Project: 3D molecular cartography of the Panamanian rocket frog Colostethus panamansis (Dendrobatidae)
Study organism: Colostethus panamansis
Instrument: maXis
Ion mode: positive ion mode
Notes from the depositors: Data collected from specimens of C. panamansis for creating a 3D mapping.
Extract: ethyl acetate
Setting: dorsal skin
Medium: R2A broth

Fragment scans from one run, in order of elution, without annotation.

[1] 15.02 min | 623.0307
269.9370; 5%,
287.9510; 4%,
289.9442; 7%,
290.9265; 5%,
291.9368; 4%,
329.9588; 6%,
331.9543; 14%,
333.9485; 5%,
351.9624; 7%,
353.9569; 4%,
373.9642; 4%,
391.9789; 4%,
393.9720; 22%,
395.9661; 6%,
413.9778; 14%,
415.9740; 14%,
416.9579; 4%,
455.9870; 21%,
457.9851; 6%,
475.9949; 25%,
477.9908; 36%,
478.9855; 7%,
540.0074; 92%,
541.0093; 12%,
558.0179; 30%,
623.0330; 100%

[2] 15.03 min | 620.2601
125.9911; 3%,
269.9380; 5%,
287.9467; 6%,
289.9442; 5%,
291.9396; 4%,
309.9515; 3%,
329.9599; 5%,
331.9524; 12%,
333.9525; 5%,
349.9688; 3%,
351.9610; 7%,
352.9399; 3%,
353.9563; 4%,
354.9475; 3%,
373.9644; 6%,
391.9711; 3%,
393.9710; 21%,
395.9636; 4%,
413.9750; 10%,
415.9714; 13%,
455.9892; 20%,
457.9800; 6%,
475.9941; 22%,
477.9884; 35%,
478.9933; 4%,
540.0059; 100%,
541.0115; 8%,
558.0173; 33%

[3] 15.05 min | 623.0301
247.9317; 4%,
267.9398; 4%,
287.9463; 4%,
289.9420; 8%,
291.9370; 4%,
311.9469; 4%,
329.9604; 4%,
331.9542; 10%,
349.9662; 4%,
351.9589; 9%,
353.9503; 4%,
373.9627; 5%,
393.9698; 21%,
395.9668; 4%,
411.9778; 4%,
413.9766; 14%,
415.9716; 17%,
455.9852; 19%,
457.9844; 6%,
475.9934; 22%,
477.9893; 40%,
478.9824; 6%,
540.0059; 91%,
541.0096; 12%,
558.0140; 30%,
623.0306; 100%

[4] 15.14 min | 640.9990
110.0739; 70%,
147.0792; 67%,
164.0807; 50%,
181.0658; 47%,
253.0938; 50%,
255.1363; 60%,
265.0444; 61%,
312.1465; 49%,
316.1913; 67%,
335.0564; 50%,
364.1604; 100%,
389.1990; 60%,
426.0725; 49%,
503.5559; 48%,
512.4301; 60%,
514.2150; 55%,
514.7054; 71%,
515.4519; 48%,
520.6777; 47%,
538.7698; 64%,
541.7015; 48%,
556.1913; 67%,
597.2285; 48%,
600.7746; 49%,
602.0289; 86%,
615.1693; 47%,
622.0363; 49%,
638.9062; 47%

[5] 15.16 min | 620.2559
125.9905; 5%,
245.9368; 4%,
269.9388; 5%,
287.9493; 5%,
289.9403; 8%,
290.9278; 5%,
329.9593; 6%,
331.9524; 18%,
349.9648; 6%,
351.9612; 9%,
353.9577; 4%,
354.9368; 4%,
371.9700; 4%,
373.9639; 5%,
391.9763; 4%,
393.9722; 28%,
411.9824; 4%,
413.9784; 16%,
415.9718; 14%,
455.9874; 25%,
457.9804; 7%,
475.9941; 28%,
477.9890; 43%,
478.9877; 4%,
540.0054; 100%,
541.0057; 8%,
558.0187; 36%,
559.0190; 4%

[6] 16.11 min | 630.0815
110.0621; 15%,
112.0502; 100%,
120.0829; 16%,
130.0847; 14%,
136.0678; 13%,
139.0815; 8%,
179.1167; 10%,
180.1017; 9%,
213.0160; 14%,
225.1236; 9%,
240.1027; 9%,
255.0859; 8%,
306.0450; 10%,
308.0372; 8%,
343.6606; 9%,
428.1485; 9%,
439.0981; 9%,
457.4665; 8%,
467.1768; 8%,
469.1503; 8%,
472.2089; 8%,
482.4370; 9%,
488.0025; 12%,
523.0229; 10%,
525.7365; 9%,
534.9107; 8%,
579.5482; 9%,
588.2519; 10%

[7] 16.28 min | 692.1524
136.0625; 12%,
152.0579; 15%,
153.0586; 10%,
156.0118; 10%,
178.0732; 22%,
184.0889; 7%,
208.0867; 20%,
236.0775; 14%,
254.0851; 100%,
254.2221; 8%,
255.0848; 14%,
329.1526; 8%,
332.1768; 7%,
354.0595; 8%,
364.1364; 8%,
393.6943; 7%,
412.0131; 8%,
442.0548; 8%,
454.1814; 9%,
500.2401; 8%,
527.1371; 8%,
535.5487; 10%,
595.0800; 10%,
619.9888; 12%,
621.6515; 8%,
622.0262; 14%,
636.7172; 7%,
661.8445; 8%

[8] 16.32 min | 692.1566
102.0575; 9%,
136.0601; 14%,
152.0583; 16%,
166.0362; 8%,
178.0724; 7%,
190.0536; 7%,
208.0833; 15%,
210.0897; 7%,
213.0283; 6%,
236.0706; 12%,
254.0888; 100%,
266.1153; 6%,
270.1090; 8%,
305.0699; 7%,
332.0428; 7%,
367.0410; 6%,
427.1174; 6%,
443.0504; 7%,
470.6773; 7%,
500.9632; 6%,
513.6106; 9%,
542.0714; 14%,
554.7213; 6%,
555.9869; 9%,
598.2081; 8%,
607.2706; 6%,
622.0270; 41%,
624.7983; 8%

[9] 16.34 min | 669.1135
97.0276; 7%,
112.0536; 29%,
113.0523; 13%,
122.1028; 6%,
152.0569; 9%,
155.0770; 7%,
181.0542; 7%,
189.0054; 6%,
293.9939; 6%,
310.0734; 9%,
310.1397; 6%,
312.1692; 6%,
332.1258; 7%,
336.1116; 6%,
378.9659; 6%,
390.0270; 6%,
412.1232; 6%,
433.2159; 6%,
448.1304; 7%,
473.2014; 7%,
480.9505; 7%,
536.2433; 6%,
554.0010; 6%,
622.0237; 100%,
623.0352; 23%,
634.3190; 8%,
639.5232; 6%,
651.6566; 7%

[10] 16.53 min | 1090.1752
152.0558; 49%,
153.0299; 6%,
153.0479; 6%,
154.0542; 5%,
215.0659; 6%,
255.0840; 6%,
270.9359; 5%,
364.0641; 100%,
365.0701; 14%,
366.0807; 11%,
370.2068; 6%,
386.0447; 5%,
403.0454; 4%,
424.8292; 6%,
492.0689; 5%,
515.9401; 4%,
543.2571; 4%,
634.3146; 4%,
727.1197; 20%,
729.1204; 8%,
729.2042; 4%,
729.3190; 5%,
731.0975; 10%,
731.1775; 5%,
835.5349; 6%,
933.1057; 6%,
994.2465; 5%,
1015.0238; 5%

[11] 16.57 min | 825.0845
152.0561; 100%,
153.0477; 6%,
154.0614; 5%,
170.0819; 5%,
178.0448; 6%,
216.0050; 5%,
304.1302; 7%,
362.1470; 5%,
364.0652; 85%,
365.0617; 22%,
386.0402; 8%,
386.0785; 7%,
387.0730; 7%,
432.0878; 5%,
463.9027; 8%,
466.1007; 8%,
500.1746; 5%,
515.2017; 6%,
525.7430; 5%,
549.9749; 6%,
583.0576; 6%,
623.0638; 5%,
676.2548; 7%,
727.1343; 5%,
746.9927; 6%,
780.2786; 5%,
787.0780; 5%,
818.9156; 8%

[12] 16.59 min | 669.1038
97.0297; 6%,
111.9230; 7%,
112.0518; 35%,
136.0607; 5%,
152.0573; 54%,
165.0270; 6%,
186.0761; 7%,
198.0880; 7%,
203.1458; 6%,
206.0626; 5%,
253.9946; 5%,
289.9345; 5%,
306.1117; 7%,
307.8618; 7%,
320.1171; 7%,
324.0667; 7%,
378.0959; 6%,
386.0550; 11%,
398.8079; 6%,
424.0721; 5%,
468.2573; 7%,
476.0471; 6%,
518.0519; 6%,
539.9982; 14%,
558.2180; 6%,
622.0339; 100%,
623.0010; 20%,
650.0351; 5%

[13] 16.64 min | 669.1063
112.0523; 39%,
112.0877; 7%,
136.0623; 7%,
152.0565; 53%,
165.1022; 8%,
177.8340; 9%,
208.0778; 6%,
240.1201; 7%,
284.9817; 7%,
306.0503; 14%,
325.9597; 9%,
341.2466; 7%,
348.9474; 9%,
380.9612; 6%,
403.0029; 8%,
457.9375; 10%,
464.1710; 9%,
471.8386; 9%,
477.5502; 8%,
539.9992; 14%,
571.9176; 7%,
620.2841; 8%,
622.0361; 100%,
623.0217; 20%,
634.3630; 6%,
656.1788; 6%,
662.1146; 7%,
666.1871; 7%

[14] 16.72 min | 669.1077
97.0291; 7%,
101.9911; 6%,
112.0498; 46%,
136.0623; 8%,
143.1156; 5%,
152.0571; 14%,
201.0431; 6%,
227.0778; 6%,
234.0468; 5%,
295.9019; 5%,
303.9407; 6%,
309.0394; 6%,
347.0220; 14%,
357.1794; 6%,
384.7505; 5%,
404.0164; 6%,
431.2036; 5%,
466.6578; 6%,
466.9507; 5%,
499.1116; 7%,
523.2109; 5%,
533.1262; 5%,
540.0056; 6%,
549.8647; 5%,
587.1487; 7%,
622.0304; 100%,
623.0331; 25%,
624.0342; 12%

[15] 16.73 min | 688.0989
112.0517; 8%,
134.0355; 6%,
135.0342; 7%,
152.0575; 100%,
153.0628; 13%,
194.0644; 7%,
240.0525; 6%,
246.0656; 7%,
254.0889; 8%,
276.0673; 6%,
291.9054; 7%,
291.9835; 6%,
296.0996; 10%,
314.1205; 14%,
328.9249; 6%,
346.0961; 6%,
348.1317; 7%,
364.0622; 24%,
365.0762; 6%,
384.8252; 7%,
430.0985; 7%,
516.1874; 6%,
525.0796; 6%,
575.8707; 6%,
581.2099; 7%,
622.0229; 11%,
623.0214; 6%,
661.2473; 8%

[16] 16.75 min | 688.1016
152.0566; 100%,
152.0887; 7%,
153.0547; 10%,
176.9910; 7%,
177.0657; 7%,
199.0689; 5%,
231.0218; 6%,
254.0910; 14%,
274.1432; 6%,
281.1127; 6%,
296.0924; 5%,
314.1025; 14%,
347.0147; 9%,
347.0518; 6%,
352.1317; 6%,
353.0850; 5%,
353.9887; 5%,
364.0654; 23%,
381.8573; 5%,
399.0291; 5%,
462.7856; 7%,
474.0329; 8%,
483.1908; 7%,
519.0384; 7%,
523.9496; 8%,
579.9869; 7%,
588.8823; 5%,
650.0049; 5%

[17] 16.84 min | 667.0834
97.0268; 12%,
112.0476; 9%,
112.1126; 3%,
136.0592; 4%,
152.0598; 15%,
176.9940; 5%,
213.0164; 10%,
227.1379; 4%,
279.9905; 4%,
298.1083; 4%,
306.0487; 7%,
325.0476; 7%,
347.0255; 15%,
398.9904; 4%,
433.8865; 4%,
446.6581; 5%,
459.4601; 4%,
477.9987; 5%,
519.6669; 6%,
523.8576; 4%,
540.0062; 5%,
541.0149; 6%,
558.0125; 4%,
578.9329; 5%,
583.2949; 4%,
622.0295; 100%,
623.0176; 10%,
624.0304; 4%

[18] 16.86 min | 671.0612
112.0516; 26%,
120.9689; 10%,
136.0446; 8%,
152.0550; 19%,
158.0236; 5%,
162.0358; 6%,
253.0097; 12%,
272.9241; 7%,
306.0455; 7%,
347.0259; 100%,
348.0197; 18%,
349.0322; 8%,
382.1691; 5%,
399.9752; 5%,
404.0202; 5%,
457.9911; 6%,
474.0308; 6%,
478.1662; 6%,
480.2047; 8%,
519.9882; 6%,
571.0446; 5%,
580.6451; 9%,
587.9085; 6%,
590.7380; 6%,
593.0453; 7%,
616.7292; 5%,
622.0352; 7%,
623.0360; 18%

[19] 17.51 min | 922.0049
177.0601; 5%,
309.1613; 5%,
322.0807; 5%,
481.9341; 5%,
482.9363; 8%,
491.5570; 8%,
493.7507; 12%,
512.8386; 6%,
542.7343; 8%,
575.7263; 6%,
790.0136; 6%,
890.9416; 5%,
922.0121; 100%

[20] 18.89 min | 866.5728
97.0997; 12%,
113.1353; 6%,
152.0571; 10%,
154.0236; 6%,
174.0372; 7%,
204.0661; 8%,
227.1264; 7%,
253.2471; 8%,
286.0604; 7%,
295.0940; 7%,
304.0794; 10%,
305.0956; 15%,
325.2811; 7%,
335.1453; 7%,
355.2872; 7%,
432.0688; 9%,
439.1856; 10%,
483.1627; 8%,
561.5533; 8%,
563.5008; 100%,
564.5022; 47%,
565.5086; 13%,
566.5239; 7%,
567.4983; 13%,
587.5692; 7%,
622.0196; 9%,
786.5552; 6%,
808.0027; 8%

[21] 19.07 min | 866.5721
116.0762; 4%,
125.0901; 4%,
169.0873; 3%,
177.0883; 7%,
188.0879; 6%,
204.0312; 3%,
208.0468; 3%,
213.0133; 4%,
220.0438; 13%,
239.2313; 6%,
245.1508; 4%,
257.0872; 3%,
268.0584; 8%,
304.0811; 9%,
305.0927; 4%,
311.1057; 5%,
331.2515; 4%,
432.1199; 3%,
511.0571; 3%,
514.1559; 4%,
563.5052; 100%,
564.5075; 35%,
565.5237; 9%,
566.5234; 3%,
732.4283; 3%,
782.5258; 3%,
783.5321; 3%,
849.5704; 4%

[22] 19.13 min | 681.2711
97.0670; 3%,
123.1157; 3%,
131.0328; 3%,
168.1597; 3%,
173.0791; 3%,
181.0569; 3%,
213.0700; 3%,
220.1023; 3%,
221.0947; 3%,
221.1552; 4%,
233.1183; 3%,
267.1796; 4%,
270.1119; 3%,
287.1460; 3%,
289.1439; 3%,
293.1310; 3%,
294.1433; 3%,
336.1296; 5%,
393.2017; 3%,
405.1791; 3%,
545.2603; 3%,
575.4939; 3%,
591.2773; 20%,
592.2886; 7%,
621.3973; 3%,
635.2562; 4%,
636.2907; 3%,
681.2742; 100%

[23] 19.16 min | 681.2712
95.0446; 3%,
120.9742; 4%,
145.0980; 3%,
154.0917; 3%,
155.1474; 3%,
191.9705; 3%,
227.0739; 3%,
231.1492; 3%,
236.1337; 3%,
252.9417; 3%,
253.1368; 3%,
254.1245; 3%,
260.9796; 3%,
369.1527; 4%,
380.1897; 4%,
403.1323; 3%,
431.2888; 3%,
475.3415; 3%,
511.1965; 3%,
537.4890; 4%,
545.2727; 3%,
591.2751; 6%,
592.2704; 6%,
635.2631; 10%,
640.2715; 3%,
664.1912; 3%,
679.4667; 4%,
681.2733; 100%

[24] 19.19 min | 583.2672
99.0444; 6%,
127.1092; 10%,
167.0930; 4%,
169.1184; 5%,
179.0997; 5%,
203.0743; 4%,
211.1000; 4%,
218.0052; 5%,
223.0919; 4%,
243.1422; 4%,
244.1642; 4%,
256.1057; 4%,
257.1128; 5%,
297.1274; 7%,
310.1090; 5%,
310.3208; 4%,
319.1880; 4%,
333.1298; 4%,
337.1031; 5%,
342.0663; 4%,
351.2122; 4%,
363.1143; 5%,
373.0969; 4%,
377.1853; 4%,
409.2410; 4%,
450.1309; 4%,
558.0189; 6%,
583.2744; 100%

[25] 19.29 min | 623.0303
125.9916; 5%,
269.9379; 4%,
287.9449; 4%,
289.9410; 11%,
290.9296; 4%,
291.9374; 4%,
309.9540; 4%,
311.9481; 5%,
329.9586; 5%,
331.9544; 13%,
333.9486; 5%,
351.9596; 9%,
353.9583; 7%,
373.9616; 4%,
391.9741; 6%,
393.9714; 23%,
413.9768; 14%,
415.9731; 12%,
455.9838; 21%,
457.9844; 5%,
475.9974; 20%,
477.9895; 37%,
478.9922; 4%,
540.0056; 98%,
541.0071; 11%,
558.0164; 36%,
559.0198; 4%,
623.0328; 100%

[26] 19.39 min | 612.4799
113.0981; 9%,
114.0563; 20%,
115.0585; 7%,
115.0739; 8%,
119.0868; 7%,
132.0627; 15%,
150.0751; 10%,
158.0419; 9%,
197.0794; 10%,
208.0764; 7%,
209.1879; 12%,
210.2687; 7%,
214.9916; 7%,
217.1562; 8%,
237.2168; 11%,
259.0317; 7%,
312.0821; 8%,
319.2146; 7%,
322.2414; 69%,
322.3459; 8%,
340.2487; 100%,
341.2516; 12%,
358.2585; 11%,
359.2603; 8%,
376.2697; 13%,
482.1431; 7%,
609.2614; 8%,
609.4500; 9%

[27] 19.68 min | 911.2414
103.0728; 11%,
119.0894; 5%,
147.1028; 4%,
168.0569; 4%,
189.1616; 4%,
206.0139; 4%,
310.2370; 3%,
326.0614; 15%,
351.1761; 5%,
363.2114; 3%,
373.1583; 4%,
407.2256; 4%,
419.0021; 4%,
434.1301; 4%,
435.2401; 3%,
462.0405; 3%,
526.2083; 4%,
551.4891; 4%,
552.4921; 3%,
554.0051; 100%,
555.0045; 11%,
605.5664; 6%,
642.0547; 4%,
730.1340; 5%,
862.3513; 4%,
909.4148; 11%,
909.5681; 4%,
911.2471; 11%

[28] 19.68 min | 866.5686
103.0751; 7%,
104.0744; 3%,
109.0999; 4%,
117.0947; 4%,
147.1013; 5%,
152.0736; 3%,
188.0938; 7%,
206.1072; 5%,
220.0346; 11%,
233.2288; 4%,
247.2458; 5%,
268.0597; 4%,
304.0739; 3%,
325.2710; 6%,
383.1455; 4%,
455.2324; 3%,
468.2117; 3%,
554.0075; 93%,
555.0177; 3%,
563.5031; 100%,
564.5076; 47%,
565.4781; 5%,
686.0983; 4%,
741.2442; 3%,
782.5391; 5%,
783.5295; 4%,
848.5620; 4%,
866.5620; 5%

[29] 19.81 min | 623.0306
125.9920; 4%,
248.9777; 4%,
269.9353; 4%,
287.9440; 4%,
289.9406; 8%,
291.9380; 4%,
309.9550; 4%,
331.9546; 17%,
333.9518; 3%,
351.9622; 10%,
352.9446; 4%,
353.9557; 5%,
373.9638; 5%,
393.9714; 21%,
395.9648; 5%,
413.9749; 15%,
415.9714; 14%,
455.9864; 21%,
457.9836; 7%,
475.9937; 26%,
477.9886; 40%,
478.9867; 6%,
540.0049; 93%,
541.0081; 14%,
558.0168; 30%,
559.0255; 4%,
623.0312; 100%

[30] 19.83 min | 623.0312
245.9356; 4%,
269.9380; 8%,
287.9443; 4%,
289.9429; 8%,
290.9283; 4%,
291.9384; 7%,
331.9548; 13%,
333.9486; 5%,
349.9654; 4%,
351.9640; 7%,
352.9418; 5%,
353.9535; 6%,
373.9605; 4%,
393.9707; 28%,
395.9645; 5%,
413.9755; 21%,
414.9679; 4%,
415.9743; 9%,
455.9862; 20%,
457.9837; 7%,
475.9937; 23%,
477.9875; 37%,
478.9814; 5%,
540.0068; 99%,
541.0110; 11%,
558.0154; 34%,
559.0156; 5%,
623.0298; 100%
